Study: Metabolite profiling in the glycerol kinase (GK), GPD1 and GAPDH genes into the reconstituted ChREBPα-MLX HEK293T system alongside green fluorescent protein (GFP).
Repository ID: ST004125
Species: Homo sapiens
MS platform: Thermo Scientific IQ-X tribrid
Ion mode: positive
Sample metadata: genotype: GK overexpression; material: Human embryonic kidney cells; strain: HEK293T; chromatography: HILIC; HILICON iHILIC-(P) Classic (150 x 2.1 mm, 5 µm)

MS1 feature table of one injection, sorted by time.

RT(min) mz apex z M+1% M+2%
7.99 353.124 9.7e4 - - -
7.99 340.029 6.9e4 - - -
7.99 106.086 6.9e4 - - -
7.99 452.188 6.1e4 - - -
8.02 120.102 4.9e5 - - -
8.02 238.045 4.6e5 - - -
8.02 389.122 4.2e5 - - -
8.02 405.096 2.6e5 - - -
8.02 242.060 2.5e5 - - -
8.02 441.177 2.4e5 - - -
8.02 254.019 1.9e5 - - -
8.02 407.116 1.8e5 - - -
8.02 431.119 1.7e5 - - -
8.02 421.112 1.5e5 - - -
8.02 130.061 1.4e5 - - -
8.02 578.227 1.2e5 - - -
8.02 345.106 1.2e5 - - -
8.02 366.025 8.6e4 - - -
8.02 439.976 8.1e4 - - -
8.02 467.082 7.7e4 - - -
8.02 71.073 4.4e4 - - -
8.04 102.091 4.0e5 - - -
8.04 320.037 2.1e5 - - -
8.04 91.784 2.0e5 - - -
8.04 91.786 1.8e5 - - -
8.04 183.417 1.4e5 - - -
8.04 184.733 1.4e5 - - -
8.04 186.053 1.0e5 - - -
8.04 369.119 6.5e4 - - -
8.04 144.102 4.3e4 - - -
8.07 125.000 4.8e5 - - -
8.12 378.069 3.9e5 - - -
8.12 442.051 1.7e5 - - -
8.12 363.077 1.6e5 - - -
8.12 394.043 1.6e5 - - -
8.12 252.108 1.5e5 - - -
8.12 264.048 1.4e5 - - -
8.12 112.051 1.3e5 - - -
8.12 307.107 6.3e4 - - -
8.12 544.249 4.5e4 - - -
8.12 331.198 3.6e4 - - -
8.14 356.087 5.1e5 - - -
8.14 88.112 4.0e5 - - -
8.14 353.021 2.9e5 - - -
8.14 250.998 1.9e5 - - -
8.14 199.017 1.7e5 - - -
8.14 210.977 1.4e5 - - -
8.14 405.198 1.2e5 - - -
8.14 258.984 1.0e5 - - -
8.14 412.042 1.0e5 - - -
8.14 276.995 9.8e4 - - -
8.14 416.054 7.5e4 - - -
8.14 308.064 6.0e4 - - -
8.14 121.105 3.6e4 - - -
8.17 255.065 3.4e5 - - -
8.17 235.093 1.5e5 - - -
8.17 451.096 8.9e4 - - -
8.17 302.064 6.1e4 - - -
8.17 264.055 5.4e4 - - -
8.17 351.041 4.8e4 - - -
8.17 164.092 4.4e4 - - -
8.19 218.114 1.2e5 - - -
8.19 263.050 8.5e4 - - -
8.19 343.210 4.6e4 - - -
8.19 345.141 4.2e4 - - -
8.19 452.134 4.0e4 - - -
8.22 325.044 2.4e5 - - -
8.22 333.177 2.2e5 1 17 -
8.22 244.166 1.9e5 - - -
8.22 113.071 1.4e5 - - -
8.22 490.226 1.3e5 - - -
8.22 329.219 1.3e5 - - -
8.22 296.117 1.3e5 - - -
8.22 336.123 8.6e4 - - -
8.22 115.087 7.1e4 - - -
8.22 177.100 6.2e4 - - -
8.22 560.080 5.9e4 - - -
8.22 283.122 3.9e4 - - -
8.24 276.119 3.4e5 1 9 -
8.24 205.082 3.1e5 - - -
8.24 191.066 2.5e5 - - -
8.24 187.072 2.3e5 - - -
8.24 246.080 1.7e5 - - -
8.24 165.113 8.8e4 - - -
8.24 242.043 8.3e4 - - -
8.24 198.209 5.5e4 - - -
8.24 249.064 5.1e4 - - -
8.27 425.045 1.5e5 - - -
8.27 136.590 1.0e5 - - -
8.27 96.044 8.6e4 - - -
8.29 305.081 3.7e5 - - -
8.29 391.195 1.9e5 - - -
8.29 296.065 4.8e4 - - -
8.29 189.098 4.8e4 - - -
8.29 158.081 4.3e4 - - -
8.32 422.037 6.2e5 1 13 -
8.32 646.046 4.5e5 1 15 -
8.32 126.055 4.1e5 - - -
8.32 630.071 3.8e5 1 21 -
8.32 184.066 3.8e5 - - -
